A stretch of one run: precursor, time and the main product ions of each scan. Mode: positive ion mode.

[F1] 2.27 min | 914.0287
293.012 = 1000; 294.014 = 163; 343.136 = 109; 467.968 = 90; 476.445 = 103; 588.500 = 96; 603.391 = 106; 622.001 = 115; 644.005 = 99; 656.360 = 99; 691.237 = 131; 755.107 = 135; 782.958 = 99; 831.782 = 106.

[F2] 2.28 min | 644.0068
212.026 = 37; 337.099 = 58; 343.137 = 50; 363.020 = 39; 523.110 = 37; 537.989 = 39; 546.998 = 39; 557.325 = 37; 562.002 = 35; 602.023 = 104; 622.023 = 57; 641.006 = 79; 641.501 = 48; 644.013 = 1000.

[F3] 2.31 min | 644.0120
141.102 = 70; 144.062 = 70; 186.081 = 62; 298.148 = 64; 311.939 = 66; 327.187 = 76; 391.973 = 60; 463.150 = 60; 463.222 = 66; 602.022 = 260; 641.000 = 332; 641.487 = 141; 641.755 = 78; 644.016 = 1000.

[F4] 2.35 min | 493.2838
129.140 = 60; 140.074 = 43; 155.114 = 70; 220.084 = 47; 232.004 = 43; 251.073 = 66; 252.072 = 69; 265.087 = 47; 291.061 = 67; 348.125 = 72; 450.247 = 60; 483.819 = 42; 491.251 = 44; 493.280 = 1000.

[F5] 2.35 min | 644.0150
215.021 = 35; 248.984 = 37; 290.930 = 33; 309.948 = 35; 333.155 = 43; 518.007 = 40; 548.128 = 41; 560.212 = 34; 562.016 = 44; 602.025 = 109; 640.998 = 231; 641.504 = 89; 641.992 = 38; 644.011 = 1000.

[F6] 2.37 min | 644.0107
85.028 = 32; 300.996 = 32; 330.955 = 35; 341.013 = 35; 513.204 = 39; 542.348 = 44; 553.265 = 34; 561.351 = 49; 601.977 = 37; 602.030 = 133; 603.028 = 61; 606.155 = 37; 641.007 = 212; 644.006 = 1000.

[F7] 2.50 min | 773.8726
126.052 = 102; 127.038 = 109; 138.054 = 455; 168.062 = 206; 169.070 = 177; 199.106 = 195; 204.089 = 645; 366.140 = 1000; 444.196 = 102; 444.244 = 425; 512.193 = 235; 529.899 = 102; 670.423 = 366; 671.426 = 104.

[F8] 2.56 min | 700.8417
126.058 = 249; 138.054 = 1000; 139.058 = 163; 168.063 = 379; 186.072 = 189; 199.112 = 143; 204.087 = 764; 224.866 = 130; 366.139 = 744; 444.248 = 578; 587.759 = 150; 644.004 = 611; 670.408 = 349; 672.426 = 126.

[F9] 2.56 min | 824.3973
138.057 = 1000; 162.056 = 218; 168.070 = 185; 186.076 = 200; 187.064 = 118; 204.087 = 667; 329.183 = 144; 366.141 = 521; 367.143 = 177; 426.234 = 149; 545.305 = 418; 546.304 = 126; 751.362 = 123; 771.437 = 146.

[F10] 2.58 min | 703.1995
126.054 = 200; 138.058 = 122; 144.064 = 227; 162.056 = 1000; 163.059 = 139; 190.052 = 454; 204.084 = 546; 208.065 = 508; 366.139 = 349; 380.077 = 132; 444.250 = 386; 539.363 = 136; 644.001 = 495; 703.204 = 349.

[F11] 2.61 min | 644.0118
118.094 = 71; 147.033 = 73; 221.995 = 67; 270.007 = 73; 292.051 = 73; 330.083 = 69; 366.792 = 67; 428.432 = 67; 497.477 = 69; 507.218 = 71; 517.998 = 69; 602.019 = 157; 641.011 = 403; 644.012 = 1000.

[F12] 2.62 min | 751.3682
126.057 = 85; 138.055 = 572; 168.065 = 309; 181.096 = 116; 186.074 = 136; 199.107 = 119; 204.087 = 616; 366.139 = 1000; 367.147 = 169; 545.292 = 434; 546.303 = 102; 589.814 = 75; 670.340 = 73; 751.371 = 104.

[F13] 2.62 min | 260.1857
85.030 = 450; 109.099 = 97; 144.098 = 67; 160.135 = 80; 183.098 = 140; 201.015 = 97; 201.113 = 130; 202.124 = 107; 223.051 = 87; 223.992 = 123; 233.164 = 57; 235.078 = 87; 247.089 = 93; 260.188 = 1000.

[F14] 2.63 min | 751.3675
126.054 = 212; 138.055 = 618; 144.067 = 124; 168.065 = 382; 186.076 = 198; 199.108 = 103; 204.087 = 652; 366.138 = 1000; 367.141 = 211; 545.294 = 416; 546.297 = 112; 589.308 = 76; 670.346 = 77; 670.845 = 89.

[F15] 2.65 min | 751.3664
138.054 = 822; 139.057 = 136; 168.066 = 591; 181.102 = 133; 186.077 = 157; 199.104 = 108; 204.087 = 587; 205.089 = 117; 234.107 = 123; 294.178 = 106; 366.137 = 1000; 367.139 = 176; 545.291 = 756; 546.296 = 144.

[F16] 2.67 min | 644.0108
217.033 = 43; 269.936 = 39; 427.377 = 48; 432.048 = 39; 439.994 = 42; 482.152 = 44; 518.025 = 62; 562.006 = 42; 602.030 = 84; 640.990 = 100; 641.497 = 75; 642.007 = 41; 642.508 = 60; 644.013 = 1000.

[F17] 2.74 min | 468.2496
145.029 = 269; 146.053 = 94; 147.045 = 295; 155.119 = 94; 163.036 = 99; 177.056 = 831; 204.101 = 301; 234.109 = 149; 287.057 = 117; 292.200 = 438; 313.185 = 94; 350.675 = 105; 440.252 = 96; 468.246 = 1000.

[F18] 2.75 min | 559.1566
162.053 = 1000; 163.059 = 108; 189.058 = 195; 190.048 = 417; 208.060 = 421; 269.130 = 141; 334.092 = 249; 336.115 = 135; 352.101 = 175; 367.977 = 118; 393.997 = 115; 451.410 = 128; 535.231 = 135; 559.161 = 229.

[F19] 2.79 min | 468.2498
145.028 = 93; 146.058 = 64; 147.045 = 182; 158.012 = 72; 177.053 = 315; 204.100 = 141; 211.107 = 70; 292.203 = 118; 322.210 = 195; 339.171 = 99; 355.238 = 130; 415.191 = 66; 418.690 = 70; 468.255 = 1000.

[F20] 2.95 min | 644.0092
204.101 = 32; 334.035 = 29; 356.772 = 24; 431.518 = 28; 466.915 = 22; 515.981 = 24; 552.157 = 24; 602.012 = 75; 607.188 = 25; 615.327 = 23; 640.482 = 28; 641.006 = 186; 641.499 = 61; 644.012 = 1000.

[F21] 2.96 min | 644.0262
85.030 = 245; 281.050 = 415; 401.135 = 225; 524.120 = 231; 538.105 = 225; 538.394 = 252; 541.576 = 231; 549.794 = 265; 602.015 = 395; 626.324 = 231; 640.958 = 367; 641.003 = 1000; 641.271 = 252; 641.509 = 674.

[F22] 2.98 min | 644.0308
159.093 = 116; 259.087 = 127; 480.256 = 139; 527.541 = 147; 545.155 = 139; 546.371 = 131; 550.156 = 124; 558.543 = 131; 562.000 = 139; 582.015 = 135; 602.051 = 191; 641.006 = 1000; 641.508 = 307; 642.025 = 195.

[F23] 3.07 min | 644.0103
177.052 = 56; 228.098 = 60; 407.109 = 47; 478.048 = 45; 482.137 = 50; 494.977 = 46; 497.125 = 53; 520.420 = 62; 557.985 = 43; 602.027 = 76; 605.191 = 50; 641.003 = 348; 641.351 = 50; 644.010 = 1000.

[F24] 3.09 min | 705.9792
159.110 = 99; 190.005 = 127; 207.063 = 170; 338.931 = 158; 527.116 = 105; 534.671 = 108; 545.455 = 108; 545.638 = 170; 592.955 = 105; 614.082 = 108; 642.966 = 115; 644.013 = 1000; 659.899 = 108; 705.977 = 102.

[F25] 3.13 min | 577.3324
86.094 = 195; 228.136 = 245; 257.037 = 96; 271.179 = 199; 299.172 = 384; 371.965 = 113; 412.253 = 278; 492.124 = 136; 513.280 = 119; 517.952 = 116; 553.758 = 106; 566.763 = 99; 575.340 = 116; 577.329 = 1000.

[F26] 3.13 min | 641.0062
119.069 = 182; 191.060 = 167; 228.950 = 250; 313.955 = 151; 381.439 = 161; 383.032 = 161; 476.754 = 161; 479.513 = 156; 485.515 = 188; 552.250 = 188; 596.698 = 161; 602.016 = 537; 630.290 = 188; 641.009 = 1000.

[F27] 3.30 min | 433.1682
174.053 = 63; 177.001 = 74; 195.013 = 95; 197.018 = 63; 240.927 = 82; 253.929 = 63; 277.714 = 79; 297.919 = 74; 298.944 = 79; 339.222 = 105; 394.478 = 74; 431.155 = 63; 431.333 = 68; 433.172 = 1000.

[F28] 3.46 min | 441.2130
117.031 = 24; 145.027 = 280; 149.060 = 65; 177.013 = 16; 177.055 = 1000; 178.058 = 119; 179.062 = 22; 247.143 = 18; 248.134 = 26; 252.080 = 16; 265.156 = 305; 266.156 = 49; 291.138 = 59; 327.926 = 16.

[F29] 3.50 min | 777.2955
146.050 = 81; 195.073 = 86; 200.103 = 91; 223.127 = 117; 335.102 = 112; 449.543 = 81; 463.079 = 132; 463.187 = 1000; 464.191 = 165; 479.137 = 89; 522.958 = 102; 541.075 = 96; 664.199 = 102; 750.233 = 81.

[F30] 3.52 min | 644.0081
136.064 = 82; 137.109 = 67; 167.998 = 65; 216.062 = 61; 313.052 = 65; 332.943 = 59; 351.958 = 67; 498.975 = 63; 512.519 = 61; 559.799 = 71; 602.029 = 86; 641.002 = 209; 641.516 = 69; 644.016 = 1000.

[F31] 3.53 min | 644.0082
201.173 = 49; 219.131 = 46; 270.955 = 55; 284.948 = 55; 346.105 = 67; 422.972 = 70; 434.774 = 49; 469.793 = 55; 602.022 = 119; 641.010 = 142; 641.154 = 59; 641.265 = 67; 641.502 = 121; 644.012 = 1000.

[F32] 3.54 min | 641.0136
131.975 = 288; 186.089 = 324; 187.147 = 315; 204.914 = 306; 211.149 = 297; 227.113 = 324; 282.025 = 297; 309.986 = 306; 538.007 = 469; 602.021 = 541; 623.036 = 342; 638.356 = 396; 638.757 = 297; 641.010 = 1000.

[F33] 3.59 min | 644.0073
120.080 = 127; 133.088 = 61; 226.059 = 92; 338.100 = 75; 397.311 = 71; 415.337 = 65; 415.675 = 60; 456.956 = 61; 492.951 = 69; 566.671 = 92; 641.003 = 188; 641.310 = 67; 641.574 = 61; 644.007 = 1000.

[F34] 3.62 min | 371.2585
236.039 = 433; 238.165 = 456; 247.932 = 855; 302.019 = 467; 323.116 = 478; 338.965 = 567; 339.039 = 433; 345.686 = 478; 348.028 = 433; 348.994 = 867; 350.828 = 433; 353.243 = 933; 360.013 = 1000; 369.257 = 433.

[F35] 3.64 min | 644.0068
98.995 = 78; 188.045 = 86; 202.969 = 59; 223.160 = 101; 369.142 = 67; 462.891 = 65; 491.129 = 61; 511.833 = 73; 534.105 = 61; 547.185 = 63; 582.015 = 90; 602.023 = 179; 641.002 = 99; 644.009 = 1000.

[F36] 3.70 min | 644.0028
157.840 = 82; 177.048 = 69; 177.082 = 60; 322.070 = 67; 378.129 = 65; 419.162 = 64; 475.065 = 60; 494.727 = 60; 571.017 = 65; 594.640 = 62; 602.028 = 116; 641.002 = 264; 641.639 = 64; 644.011 = 1000.

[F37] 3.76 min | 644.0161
139.074 = 273; 337.112 = 291; 338.009 = 336; 346.979 = 264; 479.741 = 273; 576.846 = 300; 578.975 = 273; 602.021 = 437; 603.008 = 455; 630.953 = 327; 640.990 = 1000; 641.511 = 418; 641.816 = 391; 641.879 = 291.

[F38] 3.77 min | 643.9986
110.072 = 284; 149.011 = 252; 177.056 = 252; 329.018 = 299; 360.045 = 244; 379.302 = 268; 511.325 = 457; 539.768 = 276; 574.302 = 260; 584.697 = 268; 595.316 = 331; 602.021 = 433; 640.997 = 1000; 641.507 = 378.

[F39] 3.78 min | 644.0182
110.072 = 60; 201.049 = 32; 274.921 = 31; 276.901 = 32; 308.959 = 31; 331.092 = 34; 361.171 = 31; 520.031 = 34; 555.267 = 32; 602.023 = 42; 641.003 = 151; 641.370 = 50; 641.488 = 39; 644.010 = 1000.

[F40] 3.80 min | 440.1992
100.080 = 53; 145.029 = 361; 177.056 = 1000; 178.059 = 138; 179.064 = 64; 201.054 = 64; 207.022 = 52; 291.068 = 55; 323.087 = 69; 334.993 = 55; 338.990 = 60; 410.997 = 56; 422.038 = 50; 422.151 = 60.

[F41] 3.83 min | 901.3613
177.059 = 132; 229.150 = 115; 252.156 = 101; 279.949 = 139; 301.009 = 101; 406.867 = 115; 407.174 = 135; 504.995 = 104; 562.628 = 104; 593.626 = 101; 675.531 = 108; 704.060 = 139; 747.847 = 104; 901.365 = 1000.

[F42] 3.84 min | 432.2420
120.077 = 123; 137.064 = 107; 200.133 = 130; 201.019 = 113; 235.031 = 120; 240.111 = 163; 242.118 = 157; 293.208 = 110; 385.158 = 100; 398.238 = 120; 403.252 = 160; 410.448 = 127; 430.244 = 110; 432.240 = 1000.

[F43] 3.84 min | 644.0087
147.082 = 50; 178.050 = 43; 266.848 = 40; 325.136 = 46; 433.053 = 46; 455.982 = 40; 497.127 = 40; 538.179 = 40; 539.578 = 39; 599.187 = 62; 602.023 = 61; 640.991 = 107; 642.384 = 42; 644.012 = 1000.

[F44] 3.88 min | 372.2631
120.978 = 492; 165.008 = 492; 212.914 = 771; 247.168 = 541; 247.929 = 656; 252.929 = 541; 278.951 = 558; 280.926 = 475; 295.963 = 754; 310.018 = 508; 342.926 = 492; 348.733 = 558; 349.013 = 1000; 349.135 = 623.

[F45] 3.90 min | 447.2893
99.082 = 57; 117.997 = 111; 177.057 = 90; 215.147 = 61; 227.145 = 57; 291.133 = 63; 291.192 = 92; 314.047 = 61; 341.128 = 63; 371.200 = 86; 379.042 = 65; 394.973 = 59; 400.939 = 69; 447.292 = 1000.

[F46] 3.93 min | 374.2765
119.086 = 37; 145.101 = 45; 147.115 = 42; 157.100 = 43; 159.117 = 41; 171.114 = 36; 173.131 = 35; 213.164 = 96; 241.195 = 50; 247.168 = 43; 355.264 = 1000; 356.266 = 315; 357.270 = 48; 374.277 = 67.

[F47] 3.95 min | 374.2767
105.069 = 40; 119.085 = 49; 133.103 = 73; 145.099 = 40; 159.115 = 51; 199.152 = 43; 211.148 = 39; 213.165 = 68; 245.153 = 85; 261.185 = 42; 337.253 = 55; 355.264 = 1000; 356.266 = 285; 374.278 = 103.

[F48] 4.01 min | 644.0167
170.998 = 52; 228.968 = 59; 299.143 = 59; 397.307 = 76; 413.277 = 56; 415.323 = 117; 547.559 = 62; 573.288 = 61; 582.236 = 64; 585.677 = 52; 602.025 = 90; 641.006 = 276; 641.996 = 55; 644.015 = 1000.

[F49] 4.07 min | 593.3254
86.098 = 106; 117.995 = 89; 292.108 = 101; 358.098 = 120; 415.145 = 92; 443.126 = 134; 448.456 = 95; 461.844 = 120; 467.238 = 106; 539.031 = 120; 590.292 = 106; 590.315 = 159; 591.311 = 179; 593.330 = 1000.

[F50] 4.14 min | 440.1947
84.081 = 105; 117.036 = 257; 145.027 = 271; 149.057 = 111; 155.016 = 105; 177.055 = 1000; 178.056 = 239; 266.155 = 105; 280.241 = 105; 291.147 = 143; 308.067 = 335; 343.321 = 108; 351.098 = 120; 422.311 = 117.

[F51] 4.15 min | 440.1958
144.035 = 86; 145.028 = 228; 149.062 = 93; 151.077 = 115; 177.053 = 1000; 178.059 = 338; 191.023 = 104; 304.058 = 122; 308.074 = 199; 369.036 = 77; 390.425 = 108; 414.969 = 80; 415.248 = 80; 437.892 = 102.

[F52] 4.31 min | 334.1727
93.071 = 294; 127.013 = 333; 131.087 = 343; 133.099 = 284; 149.061 = 549; 159.109 = 284; 239.112 = 284; 246.153 = 686; 249.062 = 333; 304.164 = 333; 313.193 = 284; 323.651 = 314; 331.232 = 343; 334.175 = 1000.

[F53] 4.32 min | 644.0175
204.021 = 116; 278.996 = 98; 343.904 = 92; 371.982 = 110; 387.019 = 92; 422.400 = 98; 429.318 = 98; 474.129 = 101; 497.187 = 98; 564.339 = 104; 583.031 = 130; 641.013 = 176; 641.522 = 301; 644.012 = 1000.

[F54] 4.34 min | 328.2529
84.089 = 88; 85.030 = 177; 93.070 = 82; 97.027 = 95; 141.058 = 78; 144.103 = 101; 149.133 = 85; 214.978 = 82; 239.976 = 82; 269.193 = 124; 307.961 = 91; 311.284 = 91; 316.077 = 98; 328.249 = 1000.

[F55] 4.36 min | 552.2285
375.226 = 92; 395.223 = 228; 396.233 = 159; 413.236 = 548; 431.251 = 221; 432.247 = 94; 451.188 = 87; 493.196 = 358; 495.194 = 128; 511.213 = 224; 529.215 = 1000; 530.215 = 250; 531.210 = 101; 549.592 = 98.

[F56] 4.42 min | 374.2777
95.084 = 125; 159.117 = 145; 161.135 = 195; 185.951 = 108; 192.143 = 113; 199.146 = 113; 261.184 = 108; 265.951 = 108; 299.205 = 105; 337.252 = 229; 349.024 = 150; 355.262 = 1000; 356.264 = 337; 357.279 = 110.

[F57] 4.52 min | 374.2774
119.084 = 36; 145.100 = 72; 159.117 = 44; 173.133 = 41; 199.148 = 41; 213.163 = 54; 227.181 = 50; 239.179 = 116; 245.153 = 76; 254.204 = 60; 337.251 = 49; 355.263 = 1000; 356.267 = 258; 374.279 = 105.

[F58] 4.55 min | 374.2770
145.100 = 45; 159.117 = 46; 185.132 = 43; 199.147 = 57; 213.162 = 55; 227.179 = 35; 239.179 = 98; 245.152 = 75; 254.203 = 54; 337.252 = 47; 355.263 = 1000; 356.266 = 355; 357.272 = 36; 374.277 = 90.

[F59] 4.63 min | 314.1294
93.072 = 85; 99.116 = 91; 105.027 = 94; 149.060 = 1000; 156.092 = 78; 180.078 = 97; 180.105 = 125; 217.055 = 100; 224.052 = 103; 234.921 = 88; 252.049 = 103; 297.155 = 119; 297.230 = 94; 301.152 = 157.

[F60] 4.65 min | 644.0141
86.093 = 108; 171.109 = 92; 246.125 = 96; 269.945 = 108; 416.112 = 105; 458.025 = 115; 488.271 = 124; 528.061 = 124; 534.149 = 105; 580.630 = 124; 586.932 = 99; 622.043 = 105; 641.011 = 204; 644.012 = 1000.

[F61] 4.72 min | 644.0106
90.054 = 74; 188.145 = 74; 267.135 = 82; 268.965 = 74; 312.879 = 77; 356.191 = 79; 415.255 = 77; 475.194 = 77; 480.322 = 102; 522.068 = 77; 602.021 = 135; 634.058 = 89; 642.027 = 133; 644.012 = 1000.

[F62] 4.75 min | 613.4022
141.018 = 265; 255.206 = 152; 365.317 = 290; 383.329 = 1000; 384.333 = 465; 401.338 = 628; 402.343 = 131; 413.239 = 265; 419.352 = 138; 431.246 = 229; 493.185 = 229; 511.197 = 247; 529.219 = 141; 577.373 = 279.

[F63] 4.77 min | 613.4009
141.019 = 147; 159.030 = 89; 256.217 = 80; 365.318 = 186; 366.325 = 133; 383.332 = 1000; 384.338 = 315; 385.338 = 215; 401.343 = 228; 419.353 = 177; 493.183 = 101; 511.200 = 87; 559.360 = 202; 577.373 = 100.

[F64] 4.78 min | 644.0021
185.166 = 94; 222.918 = 85; 231.140 = 119; 275.109 = 79; 278.941 = 96; 286.922 = 88; 286.984 = 88; 389.356 = 79; 437.199 = 110; 529.404 = 91; 616.844 = 94; 640.995 = 110; 642.312 = 108; 644.011 = 1000.

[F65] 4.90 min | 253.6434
107.049 = 59; 133.107 = 76; 155.053 = 68; 200.115 = 70; 208.120 = 64; 215.121 = 292; 217.120 = 57; 224.124 = 1000; 225.129 = 59; 227.131 = 66; 233.131 = 403; 236.130 = 70; 237.163 = 78; 242.143 = 57.

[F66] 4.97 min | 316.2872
112.078 = 77; 131.072 = 65; 134.107 = 77; 149.059 = 1000; 150.061 = 83; 156.064 = 116; 165.127 = 77; 233.105 = 80; 235.070 = 110; 261.048 = 86; 269.104 = 71; 280.262 = 136; 298.264 = 83; 316.284 = 703.

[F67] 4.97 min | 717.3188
80.954 = 73; 147.122 = 65; 184.073 = 232; 185.067 = 65; 299.139 = 1000; 300.142 = 344; 358.831 = 65; 431.183 = 110; 432.181 = 108; 511.022 = 79; 585.268 = 275; 622.018 = 86; 651.887 = 83; 715.417 = 83.

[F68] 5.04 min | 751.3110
184.073 = 110; 185.082 = 79; 264.992 = 50; 325.069 = 51; 337.096 = 79; 406.073 = 50; 406.913 = 59; 437.136 = 116; 437.195 = 1000; 438.199 = 177; 497.222 = 59; 678.781 = 68; 747.586 = 75; 749.260 = 56.

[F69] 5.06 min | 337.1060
85.101 = 21; 115.040 = 23; 118.995 = 27; 147.115 = 16; 180.890 = 21; 192.068 = 28; 199.069 = 20; 234.919 = 18; 252.119 = 19; 319.004 = 15; 319.061 = 21; 324.252 = 25; 335.185 = 23; 337.105 = 1000.

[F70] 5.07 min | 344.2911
85.029 = 1000; 116.990 = 95; 145.100 = 83; 163.074 = 321; 163.141 = 70; 167.108 = 73; 171.085 = 73; 183.172 = 171; 199.156 = 76; 283.172 = 83; 285.207 = 260; 300.139 = 101; 306.336 = 129; 325.257 = 208.

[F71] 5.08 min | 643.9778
116.992 = 321; 204.760 = 346; 250.022 = 436; 351.229 = 321; 373.035 = 334; 412.358 = 398; 415.172 = 449; 420.048 = 359; 447.974 = 334; 507.186 = 436; 535.298 = 346; 602.041 = 821; 633.827 = 334; 641.002 = 1000.

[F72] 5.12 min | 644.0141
140.066 = 108; 243.942 = 91; 333.163 = 83; 337.119 = 89; 337.215 = 86; 417.280 = 81; 429.377 = 89; 465.004 = 91; 585.526 = 99; 602.009 = 89; 613.068 = 86; 636.297 = 91; 640.990 = 148; 644.010 = 1000.

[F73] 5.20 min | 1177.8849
175.149 = 21; 195.135 = 32; 215.181 = 24; 275.211 = 25; 339.267 = 27; 357.278 = 1000; 358.281 = 205; 359.288 = 45; 375.287 = 118; 750.573 = 24; 783.272 = 30; 785.594 = 300; 786.596 = 149; 787.596 = 55.

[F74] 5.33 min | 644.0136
131.006 = 89; 159.095 = 62; 165.093 = 252; 232.018 = 62; 333.193 = 73; 428.279 = 66; 463.268 = 80; 467.670 = 80; 480.180 = 92; 538.708 = 64; 543.827 = 66; 607.049 = 62; 641.341 = 142; 644.011 = 1000.

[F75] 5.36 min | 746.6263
82.947 = 48; 120.080 = 44; 184.073 = 1000; 185.078 = 66; 299.145 = 57; 411.036 = 51; 467.174 = 45; 605.551 = 274; 606.557 = 128; 609.565 = 45; 629.015 = 45; 678.323 = 48; 707.327 = 54; 733.705 = 47.

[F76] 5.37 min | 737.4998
184.074 = 101; 304.867 = 83; 310.064 = 87; 420.884 = 83; 471.022 = 97; 555.182 = 83; 605.127 = 94; 640.976 = 94; 659.095 = 97; 673.486 = 111; 683.074 = 83; 721.435 = 104; 735.400 = 101; 737.501 = 1000.

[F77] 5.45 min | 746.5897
86.095 = 69; 125.000 = 150; 184.074 = 1000; 189.151 = 69; 289.050 = 85; 310.303 = 77; 425.114 = 75; 458.133 = 81; 605.545 = 248; 606.555 = 104; 607.547 = 77; 706.129 = 75; 714.998 = 69; 746.596 = 394.

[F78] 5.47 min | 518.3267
86.100 = 115; 104.109 = 172; 184.073 = 720; 185.051 = 105; 335.274 = 115; 371.160 = 95; 378.206 = 98; 389.287 = 108; 435.467 = 98; 478.180 = 112; 493.961 = 115; 496.715 = 95; 516.816 = 135; 518.332 = 1000.

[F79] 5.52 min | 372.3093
85.028 = 184; 243.940 = 66; 246.924 = 74; 268.187 = 79; 268.264 = 172; 337.059 = 66; 338.731 = 76; 339.005 = 157; 347.901 = 70; 349.005 = 149; 350.425 = 72; 360.004 = 68; 370.297 = 250; 372.305 = 1000.

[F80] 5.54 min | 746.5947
125.003 = 57; 184.074 = 1000; 185.082 = 76; 224.208 = 62; 310.322 = 55; 319.106 = 51; 403.289 = 51; 430.087 = 51; 605.549 = 280; 606.555 = 58; 606.586 = 53; 624.337 = 63; 635.487 = 51; 744.586 = 67.

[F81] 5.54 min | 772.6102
97.067 = 53; 115.075 = 57; 184.046 = 61; 184.074 = 1000; 228.896 = 57; 234.920 = 48; 284.891 = 61; 339.190 = 74; 498.282 = 55; 505.277 = 59; 598.217 = 53; 639.489 = 55; 766.418 = 52; 772.617 = 285.

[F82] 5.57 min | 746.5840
124.999 = 61; 136.076 = 56; 184.074 = 1000; 229.144 = 47; 262.902 = 47; 274.880 = 50; 339.158 = 52; 368.190 = 61; 605.538 = 150; 606.561 = 91; 612.307 = 52; 654.437 = 48; 723.006 = 56; 744.591 = 59.

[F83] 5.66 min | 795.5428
136.924 = 27; 143.086 = 34; 184.072 = 81; 262.942 = 25; 371.914 = 34; 400.211 = 36; 541.127 = 31; 557.747 = 30; 637.725 = 35; 711.051 = 42; 776.414 = 27; 792.395 = 26; 792.621 = 28; 795.546 = 1000.

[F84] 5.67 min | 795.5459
104.111 = 16; 184.074 = 82; 195.007 = 16; 422.788 = 17; 449.238 = 18; 484.673 = 22; 500.465 = 23; 505.235 = 17; 712.515 = 19; 716.652 = 20; 791.394 = 27; 791.619 = 33; 793.412 = 23; 795.546 = 1000.

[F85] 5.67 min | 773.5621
117.092 = 304; 120.903 = 57; 175.132 = 124; 184.074 = 1000; 214.082 = 54; 233.180 = 104; 291.221 = 79; 299.050 = 54; 407.310 = 54; 408.305 = 50; 616.539 = 73; 629.556 = 50; 703.388 = 62; 773.560 = 62.

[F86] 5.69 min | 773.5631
97.065 = 50; 117.094 = 214; 124.998 = 85; 175.134 = 144; 184.046 = 57; 184.072 = 1000; 233.165 = 87; 291.217 = 112; 345.141 = 50; 407.289 = 59; 504.878 = 56; 539.980 = 62; 770.624 = 64; 773.570 = 56.

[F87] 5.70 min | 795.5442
99.085 = 20; 184.073 = 117; 194.081 = 17; 288.119 = 18; 632.578 = 17; 654.830 = 19; 677.052 = 22; 731.905 = 22; 744.021 = 18; 749.021 = 18; 776.263 = 21; 792.377 = 19; 792.630 = 22; 795.547 = 1000.

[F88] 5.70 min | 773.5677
104.106 = 54; 117.091 = 129; 124.999 = 70; 175.131 = 208; 184.074 = 1000; 185.076 = 141; 233.181 = 92; 234.176 = 46; 254.051 = 50; 349.254 = 62; 408.303 = 50; 413.146 = 50; 560.068 = 50; 631.568 = 51.

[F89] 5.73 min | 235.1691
107.084 = 76; 135.081 = 62; 167.097 = 66; 172.089 = 69; 179.108 = 194; 206.255 = 92; 235.167 = 1000.

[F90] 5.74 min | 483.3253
104.105 = 344; 120.078 = 156; 124.999 = 178; 175.133 = 200; 184.075 = 989; 252.064 = 178; 299.251 = 183; 339.219 = 194; 339.291 = 767; 340.293 = 1000; 345.651 = 256; 390.913 = 156; 424.007 = 200; 483.320 = 217.

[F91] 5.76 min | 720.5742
136.884 = 47; 184.074 = 1000; 300.128 = 44; 305.959 = 38; 326.310 = 35; 331.391 = 41; 339.303 = 44; 342.931 = 47; 394.260 = 56; 405.038 = 41; 413.795 = 58; 455.199 = 37; 530.970 = 37; 644.015 = 38.

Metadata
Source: Homo sapiens
MS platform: impact
Preparation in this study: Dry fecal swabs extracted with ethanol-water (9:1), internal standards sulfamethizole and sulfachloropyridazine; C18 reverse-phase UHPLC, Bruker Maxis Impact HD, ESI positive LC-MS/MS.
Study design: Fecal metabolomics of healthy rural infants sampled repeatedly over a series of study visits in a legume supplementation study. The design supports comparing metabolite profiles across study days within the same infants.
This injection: clinical group: healthy; material: feces; time: day 2; method: C18 reverse phase, ESI positive, Maxis Impact HD; extract: ethanol-water (9:1)
Study: Malawi Legume Study
